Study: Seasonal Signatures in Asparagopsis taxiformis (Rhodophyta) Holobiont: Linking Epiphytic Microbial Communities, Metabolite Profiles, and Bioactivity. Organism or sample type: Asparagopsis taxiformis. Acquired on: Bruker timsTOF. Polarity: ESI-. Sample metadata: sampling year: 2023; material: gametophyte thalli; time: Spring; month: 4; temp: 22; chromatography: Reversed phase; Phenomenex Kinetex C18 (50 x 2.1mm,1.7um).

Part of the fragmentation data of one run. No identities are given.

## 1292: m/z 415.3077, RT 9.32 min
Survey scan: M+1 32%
# m/e, relative abundance (%)
255.2332, 100

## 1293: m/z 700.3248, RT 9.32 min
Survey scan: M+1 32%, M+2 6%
# m/e, relative abundance (%)
126.9056, 92
255.2324, 9
312.2929, 100
313.2980, 49
436.2615, 8
456.2715, 10
476.2755, 15
477.2812, 8
496.2879, 9
516.2885, 13
518.0056, 10
641.5776, 36
642.5765, 9

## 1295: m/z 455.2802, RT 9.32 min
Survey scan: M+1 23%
# m/e, relative abundance (%)
101.0606, 35
102.0653, 17
126.9052, 100
389.2550, 13
390.2560, 28
407.2646, 24
408.2659, 27

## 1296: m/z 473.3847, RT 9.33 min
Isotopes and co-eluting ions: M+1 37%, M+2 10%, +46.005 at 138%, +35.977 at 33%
# m/e, relative abundance (%)
126.9053, 31
473.3887, 100

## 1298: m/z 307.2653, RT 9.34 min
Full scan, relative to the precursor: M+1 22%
# m/e, relative abundance (%)
307.2656, 100

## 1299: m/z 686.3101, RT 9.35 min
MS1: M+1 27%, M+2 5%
# m/e, relative abundance (%)
126.9056, 100
312.2954, 27

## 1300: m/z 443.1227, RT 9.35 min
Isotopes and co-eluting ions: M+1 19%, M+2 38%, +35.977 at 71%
# m/e, relative abundance (%)
126.9054, 100
281.2496, 63
282.2534, 28
366.1638, 17

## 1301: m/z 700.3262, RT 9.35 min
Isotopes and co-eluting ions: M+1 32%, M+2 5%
# m/e, relative abundance (%)
126.9049, 100
264.9911, 9
312.2924, 69
313.2941, 31
326.2717, 8
476.2720, 17
496.2848, 9
516.2891, 13
517.2912, 9
641.5767, 40

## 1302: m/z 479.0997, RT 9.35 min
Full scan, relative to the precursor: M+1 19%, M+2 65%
# m/e, relative abundance (%)
126.9051, 100
152.0431, 5
196.8429, 10
390.2580, 5

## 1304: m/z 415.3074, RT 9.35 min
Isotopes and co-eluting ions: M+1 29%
# m/e, relative abundance (%)
255.2311, 100

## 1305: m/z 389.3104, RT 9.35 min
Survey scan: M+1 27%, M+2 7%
# m/e, relative abundance (%)
119.0510, 100

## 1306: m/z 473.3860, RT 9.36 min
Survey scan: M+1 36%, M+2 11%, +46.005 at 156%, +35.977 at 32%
# m/e, relative abundance (%)
473.2831, 39
473.3864, 100

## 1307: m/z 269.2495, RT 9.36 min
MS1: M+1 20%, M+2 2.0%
# m/e, relative abundance (%)
269.2500, 100

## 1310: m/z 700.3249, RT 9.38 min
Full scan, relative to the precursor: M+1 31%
# m/e, relative abundance (%)
126.9056, 65
264.9836, 7
284.9991, 6
305.0036, 8
312.2923, 100
313.2949, 20
436.2683, 6
456.2690, 8
476.2762, 10
496.2855, 10
516.2897, 5
560.2880, 9
641.5746, 22
642.5806, 6

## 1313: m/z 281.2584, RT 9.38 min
# m/e, relative abundance (%)
263.2411, 100

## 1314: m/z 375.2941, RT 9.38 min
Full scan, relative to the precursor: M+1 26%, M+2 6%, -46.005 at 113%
# m/e, relative abundance (%)
255.2540, 100

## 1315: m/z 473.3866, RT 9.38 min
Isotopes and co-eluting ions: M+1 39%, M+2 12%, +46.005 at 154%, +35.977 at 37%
# m/e, relative abundance (%)
126.9057, 19
473.3870, 100

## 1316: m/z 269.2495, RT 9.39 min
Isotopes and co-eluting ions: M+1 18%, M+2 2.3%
# m/e, relative abundance (%)
269.2505, 100

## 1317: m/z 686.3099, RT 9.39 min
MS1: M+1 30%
# m/e, relative abundance (%)
126.9059, 100
312.2943, 67
496.2863, 15

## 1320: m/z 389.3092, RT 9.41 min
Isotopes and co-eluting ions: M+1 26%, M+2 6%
# m/e, relative abundance (%)
329.2892, 100

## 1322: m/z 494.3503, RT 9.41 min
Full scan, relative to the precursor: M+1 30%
# m/e, relative abundance (%)
126.9048, 16
138.0566, 100
139.0608, 15
164.0376, 16
256.2314, 12
363.1850, 39
433.2638, 24
433.2931, 14

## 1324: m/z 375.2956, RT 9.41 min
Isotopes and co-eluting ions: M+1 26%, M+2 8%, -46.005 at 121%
# m/e, relative abundance (%)
281.2480, 100
307.2675, 38
328.0694, 37

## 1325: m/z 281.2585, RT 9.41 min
# m/e, relative abundance (%)
115.9274, 85
126.9736, 85
162.1232, 100

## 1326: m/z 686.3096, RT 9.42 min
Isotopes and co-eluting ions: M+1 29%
# m/e, relative abundance (%)
126.9046, 100
312.2939, 71
516.2850, 19
641.5767, 26

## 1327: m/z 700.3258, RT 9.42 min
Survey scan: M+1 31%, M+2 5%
# m/e, relative abundance (%)
126.9058, 50
264.9892, 8
305.0055, 7
312.2910, 100
313.2950, 24
436.2659, 9
476.2775, 23
496.2820, 15
497.2840, 5
516.2877, 20
553.8672, 6
560.2730, 7
641.5739, 24
642.5729, 14

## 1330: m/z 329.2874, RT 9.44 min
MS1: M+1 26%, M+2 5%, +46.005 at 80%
# m/e, relative abundance (%)
269.2500, 100
270.2536, 11
282.2521, 6
313.2570, 4
329.2884, 34

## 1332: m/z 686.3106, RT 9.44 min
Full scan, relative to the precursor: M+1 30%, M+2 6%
# m/e, relative abundance (%)
126.9047, 83
255.2359, 26
312.2934, 100
313.2916, 63
516.2854, 28
641.5755, 42

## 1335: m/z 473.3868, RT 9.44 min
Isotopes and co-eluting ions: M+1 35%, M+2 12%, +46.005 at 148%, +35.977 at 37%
# m/e, relative abundance (%)
473.2715, 23
473.2878, 25
473.3886, 100

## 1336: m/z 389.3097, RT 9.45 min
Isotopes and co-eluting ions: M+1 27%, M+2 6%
# m/e, relative abundance (%)
329.2763, 100

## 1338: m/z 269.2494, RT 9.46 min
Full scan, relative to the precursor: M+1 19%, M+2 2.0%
# m/e, relative abundance (%)
251.2395, 2
269.2496, 100

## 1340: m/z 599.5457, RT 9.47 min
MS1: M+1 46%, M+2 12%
# m/e, relative abundance (%)
126.9051, 9
269.2491, 100
270.2526, 15

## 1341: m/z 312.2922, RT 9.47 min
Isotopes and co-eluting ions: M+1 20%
# m/e, relative abundance (%)
126.9054, 100

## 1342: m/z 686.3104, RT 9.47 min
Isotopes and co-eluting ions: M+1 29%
# m/e, relative abundance (%)
126.9053, 100
269.2513, 8
281.2497, 8
312.2926, 20
313.2929, 14
325.0062, 7
391.0243, 10
456.2708, 8
476.2696, 11
496.2770, 13
641.5682, 14
642.5804, 8

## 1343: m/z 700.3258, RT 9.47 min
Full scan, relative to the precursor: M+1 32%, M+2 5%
# m/e, relative abundance (%)
126.9058, 22
269.2471, 4
281.2458, 10
312.2905, 100
313.2951, 19
429.2513, 6
456.2709, 13
476.2753, 16
477.2814, 6
496.2860, 9
516.2862, 9
517.2941, 5
641.5774, 15

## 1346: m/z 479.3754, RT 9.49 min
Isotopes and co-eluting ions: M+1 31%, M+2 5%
# m/e, relative abundance (%)
126.9056, 100

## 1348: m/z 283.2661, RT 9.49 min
# m/e, relative abundance (%)
223.0454, 14
283.2625, 100

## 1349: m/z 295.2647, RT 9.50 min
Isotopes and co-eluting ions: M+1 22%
# m/e, relative abundance (%)
295.2657, 100

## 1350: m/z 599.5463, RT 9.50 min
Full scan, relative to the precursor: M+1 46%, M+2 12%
# m/e, relative abundance (%)
126.9046, 9
269.2490, 100
270.2516, 13

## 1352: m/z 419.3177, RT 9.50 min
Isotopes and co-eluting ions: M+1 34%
# m/e, relative abundance (%)
126.9077, 71
191.1089, 100
227.2002, 63
256.2392, 56
361.3131, 81
365.3187, 73
399.3247, 73
400.3324, 81
401.3424, 43

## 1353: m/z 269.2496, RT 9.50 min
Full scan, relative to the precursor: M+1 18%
# m/e, relative abundance (%)
139.1138, 1
269.2495, 100

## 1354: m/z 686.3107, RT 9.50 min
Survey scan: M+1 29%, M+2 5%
# m/e, relative abundance (%)
126.9046, 100
255.2345, 11
269.2490, 46
312.2908, 38
313.2974, 11
476.2783, 15
516.2926, 11
641.5796, 13

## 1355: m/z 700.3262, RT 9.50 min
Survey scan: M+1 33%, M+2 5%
# m/e, relative abundance (%)
126.9050, 20
269.2491, 7
281.2485, 56
312.2923, 100
313.2968, 15
456.2674, 8
457.2733, 8
476.2780, 24
496.2826, 20
497.2936, 5
516.2888, 20
580.2816, 5
641.5712, 14
642.5779, 6

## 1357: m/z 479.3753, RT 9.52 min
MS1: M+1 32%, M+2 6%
# m/e, relative abundance (%)
126.9050, 100

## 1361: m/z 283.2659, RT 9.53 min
# m/e, relative abundance (%)
282.2519, 100
283.2518, 23
283.2649, 72

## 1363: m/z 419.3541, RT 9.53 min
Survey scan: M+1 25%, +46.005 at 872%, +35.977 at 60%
# m/e, relative abundance (%)
126.9060, 45
191.1060, 100
227.2022, 65
255.2330, 43
365.1659, 38
381.3102, 38
399.3285, 36
401.3467, 54
419.3560, 67

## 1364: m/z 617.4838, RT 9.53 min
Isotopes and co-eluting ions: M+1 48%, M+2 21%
# m/e, relative abundance (%)
126.9063, 83
126.9860, 29
363.1856, 58
364.1866, 23
381.1961, 23
531.3726, 100
601.4513, 83
602.4545, 26
617.4835, 24

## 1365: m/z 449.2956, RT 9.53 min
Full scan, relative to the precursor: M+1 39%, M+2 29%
# m/e, relative abundance (%)
363.1868, 100
364.1891, 32
433.2619, 39
435.2607, 15

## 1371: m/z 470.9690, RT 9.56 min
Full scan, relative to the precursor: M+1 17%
# m/e, relative abundance (%)
126.9059, 100
219.0872, 7
470.9698, 51

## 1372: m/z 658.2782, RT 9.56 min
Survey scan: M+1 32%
# m/e, relative abundance (%)
126.9057, 100
612.3059, 10

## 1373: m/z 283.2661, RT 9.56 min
# m/e, relative abundance (%)
237.2234, 100

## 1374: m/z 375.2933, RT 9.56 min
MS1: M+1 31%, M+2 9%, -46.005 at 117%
# m/e, relative abundance (%)
281.2442, 100

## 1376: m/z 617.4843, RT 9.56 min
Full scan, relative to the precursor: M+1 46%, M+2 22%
# m/e, relative abundance (%)
126.9047, 100
363.1883, 52
364.1903, 20
531.3542, 22
531.3752, 38
601.4453, 21
602.4517, 18
617.4835, 20

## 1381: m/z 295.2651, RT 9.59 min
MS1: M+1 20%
# m/e, relative abundance (%)
295.2643, 100

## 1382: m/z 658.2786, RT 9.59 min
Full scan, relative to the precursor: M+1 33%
# m/e, relative abundance (%)
126.9054, 100
284.2607, 10

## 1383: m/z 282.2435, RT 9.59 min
# m/e, relative abundance (%)
200.8058, 8
282.2462, 100

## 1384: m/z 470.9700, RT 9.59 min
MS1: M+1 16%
# m/e, relative abundance (%)
126.9049, 100
409.2621, 14
470.9707, 56

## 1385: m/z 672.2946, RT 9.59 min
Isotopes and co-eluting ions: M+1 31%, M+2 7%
# m/e, relative abundance (%)
126.9051, 100
284.2491, 12
284.2603, 85
305.0037, 13
306.0089, 11
428.2420, 15
448.2498, 26
488.2592, 16
593.3142, 10

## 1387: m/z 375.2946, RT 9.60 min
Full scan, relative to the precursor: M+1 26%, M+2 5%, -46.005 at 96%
# m/e, relative abundance (%)
281.2477, 100

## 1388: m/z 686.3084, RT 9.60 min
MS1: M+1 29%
# m/e, relative abundance (%)
126.9050, 100
255.2309, 14
312.2918, 47
476.2769, 17
496.2816, 20
641.5651, 22
641.5804, 19

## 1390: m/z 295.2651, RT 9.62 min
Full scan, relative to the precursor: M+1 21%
# m/e, relative abundance (%)
255.2336, 1
295.2653, 100
